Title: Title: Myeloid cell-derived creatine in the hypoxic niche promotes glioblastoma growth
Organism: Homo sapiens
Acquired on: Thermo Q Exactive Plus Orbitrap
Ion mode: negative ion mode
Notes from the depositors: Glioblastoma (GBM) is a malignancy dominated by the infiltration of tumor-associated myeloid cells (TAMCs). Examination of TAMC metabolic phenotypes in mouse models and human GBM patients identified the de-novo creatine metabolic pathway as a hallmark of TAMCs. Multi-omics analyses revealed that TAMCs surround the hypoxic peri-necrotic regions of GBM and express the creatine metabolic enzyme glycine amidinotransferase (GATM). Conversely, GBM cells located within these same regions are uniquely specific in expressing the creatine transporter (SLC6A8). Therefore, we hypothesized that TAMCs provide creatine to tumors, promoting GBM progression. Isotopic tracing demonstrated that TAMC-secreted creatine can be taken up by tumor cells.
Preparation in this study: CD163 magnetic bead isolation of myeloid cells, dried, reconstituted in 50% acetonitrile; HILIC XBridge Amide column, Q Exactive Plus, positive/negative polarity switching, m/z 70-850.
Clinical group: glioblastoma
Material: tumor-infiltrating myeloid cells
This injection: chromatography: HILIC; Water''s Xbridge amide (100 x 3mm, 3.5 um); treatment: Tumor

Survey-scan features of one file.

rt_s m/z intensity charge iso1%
8 96.970 2.0e5 - -
10 128.035 5.3e5 - -
18 114.056 8.6e5 - -
22 116.072 9.1e5 - -
22 83.025 8.8e5 - -
25 92.035 1.0e6 - -
29 60.017 3.5e6 - -
33 60.017 3.6e6 - -
33 119.030 2.0e5 - -
37 120.038 1.4e6 - -
39 60.017 3.4e6 - -
39 61.018 2.1e6 - -
39 61.988 4.7e5 - -
43 114.056 8.6e5 - -
45 92.035 9.9e5 - -
46 130.087 1.3e6 - -
50 114.056 8.9e5 - -
50 119.031 2.3e5 - -
52 60.017 3.8e6 - -
52 61.988 4.4e5 - -
58 83.025 8.4e5 - -
58 61.988 4.4e5 - -
59 60.017 3.6e6 - -
59 128.035 5.7e5 - -
59 74.025 3.2e5 - -
62 61.018 2.2e6 - -
62 130.087 1.3e6 - -
62 119.031 2.3e5 - -
64 92.035 1.0e6 - -
69 114.056 8.7e5 - -
69 128.035 6.1e5 - -
71 60.017 3.7e6 - -
71 89.025 2.1e6 - -
71 112.052 1.4e6 - -
71 61.988 4.2e5 - -
73 119.035 3.2e7 1 4
73 88.041 1.8e6 - -
80 134.047 6.2e5 1 9
82 83.025 7.7e5 - -
85 60.017 3.7e6 - -
85 61.018 2.2e6 - -
88 92.035 1.0e6 - -
92 61.988 4.2e5 - -
96 130.087 1.4e6 - -
96 120.038 1.3e6 - -
96 83.025 7.9e5 - -
96 128.035 6.0e5 - -
98 114.056 8.3e5 - -
102 60.017 3.4e6 - -
103 112.052 1.3e6 - -
103 74.025 3.2e5 - -
105 120.038 1.4e6 - -
105 119.031 2.4e5 - -
107 60.017 3.7e6 - -
111 61.018 2.2e6 - -
111 130.087 1.3e6 - -
113 60.017 3.5e6 - -
113 114.056 8.9e5 - -
115 112.052 1.4e6 - -
117 120.038 1.3e6 - -
123 120.038 1.3e6 - -
124 83.025 7.6e5 - -
130 112.052 1.3e6 - -
132 61.018 2.2e6 - -
132 116.072 1.0e6 - -
134 89.025 2.0e6 - -
134 119.018 1.7e5 - -
136 119.035 3.0e7 1 4
136 61.018 2.3e6 - -
136 88.041 1.8e6 - -
136 92.035 1.0e6 - -
136 83.025 8.1e5 - -
136 128.035 6.2e5 - -
136 69.009 3.4e5 - -
142 119.031 2.5e5 - -
142 119.040 1.8e5 - -
144 60.017 3.9e6 - -
144 130.087 1.4e6 - -
149 83.025 8.4e5 - -
159 88.041 1.7e6 - -
159 120.038 1.3e6 - -
161 421.227 3.3e6 1 21
161 473.283 2.5e6 1 30
161 92.035 9.6e5 - -
163 116.072 9.1e5 - -
163 119.031 2.1e5 - -
167 695.316 1.4e6 1 41
167 313.079 9.5e5 - -
167 165.041 6.1e5 - -
167 265.148 4.2e5 1 13
167 339.200 3.4e5 - -
167 225.062 2.0e5 - -
167 314.078 2.0e5 - -
169 239.060 1.5e6 - -
169 325.185 5.8e5 1 22
169 240.059 2.1e5 - -
171 61.018 2.4e6 1 4
171 88.041 1.6e6 - -
171 117.997 7.8e5 - -
171 311.169 6.7e5 1 22
171 297.153 3.0e5 - -
172 119.031 2.0e5 - -
174 89.025 2.0e6 - -
174 187.007 1.7e6 - -
174 390.240 5.0e5 - -
174 320.162 2.6e5 - -
174 221.155 2.3e5 - -
176 434.267 6.9e7 1 23
176 374.245 1.8e7 1 21
176 410.222 2.7e6 1 22
176 321.174 1.7e6 1 22
176 130.087 1.5e6 - -
176 114.056 1.0e6 - -
176 128.035 7.5e5 - -
176 749.504 7.2e5 1 43
176 420.251 6.6e5 - -
176 73.030 4.4e5 - -
178 60.017 5.2e6 - -
178 809.523 1.7e6 1 48
178 116.072 9.8e5 - -
178 785.479 8.1e5 1 59
178 134.047 6.7e5 - -
178 316.936 2.1e5 - -
178 417.251 1.7e5 - -
178 314.939 1.7e5 - -
180 61.018 2.2e6 - -
180 658.519 4.4e5 - -
181 283.264 8.7e6 1 19
181 281.249 2.2e6 1 20
181 303.233 1.2e6 - -
181 305.249 6.1e5 - -
181 437.241 3.4e5 - -
181 343.286 2.7e5 - -
183 445.187 1.2e7 1 26
183 279.233 3.7e6 1 21
183 421.143 1.6e6 1 24
183 265.075 4.8e5 - -
183 61.988 3.5e5 - -
183 796.400 2.2e5 - -
183 269.249 1.8e5 - -
185 255.233 1.2e7 1 17
185 60.017 4.5e6 - -
185 116.072 1.1e6 - -
185 315.254 4.9e5 - -
185 353.210 2.9e5 - -
185 630.488 2.8e5 1 42
185 173.004 2.5e5 - -
185 165.056 2.2e5 - -
185 119.031 2.1e5 - -
187 253.217 5.3e5 - -
187 119.031 2.2e5 - -
187 241.217 1.8e5 - -
189 83.025 5.3e5 - -
189 208.935 2.9e5 - -
191 227.202 3.1e5 - -
191 297.244 3.1e5 1 17
191 461.182 2.0e5 1 29
191 138.020 1.9e5 - -
193 116.072 9.8e5 - -
193 119.031 2.0e5 - -
195 112.052 1.2e6 - -
195 488.238 5.5e5 1 27
195 251.021 1.7e5 - -
197 112.986 3.8e7 1 2
197 226.979 2.7e6 1 4
197 248.960 1.1e6 - -
197 285.032 7.0e5 - -
197 264.934 5.0e5 - -
197 194.989 4.7e5 - -
197 210.963 4.2e5 - -
197 199.170 2.7e5 - -
199 316.739 1.8e5 - -
199 269.212 1.6e5 - -
199 262.880 1.6e5 - -
201 380.714 4.7e5 - -
201 240.898 2.4e5 - -
201 312.871 2.0e5 - -
202 126.905 1.7e7 - -
204 88.041 1.8e6 - -
206 120.038 1.3e6 1 2
208 196.025 2.9e5 - -
210 269.140 3.5e5 - -
210 866.598 3.0e5 1 76
210 410.222 2.8e5 1 15
212 137.024 9.7e5 1 7
212 840.584 5.1e5 1 60
212 293.176 2.5e5 - -
212 864.583 2.4e5 1 56
212 119.030 2.2e5 - -
212 84.009 2.0e5 - -
214 114.997 5.8e5 - -
214 447.135 4.0e5 - -
214 157.123 1.8e5 - -
214 139.007 1.8e5 - -
216 214.988 5.7e5 - -
216 239.033 5.4e5 - -
216 816.581 5.2e5 1 46
216 61.988 3.5e5 - -
216 165.019 3.3e5 1 10
216 818.596 3.3e5 1 33
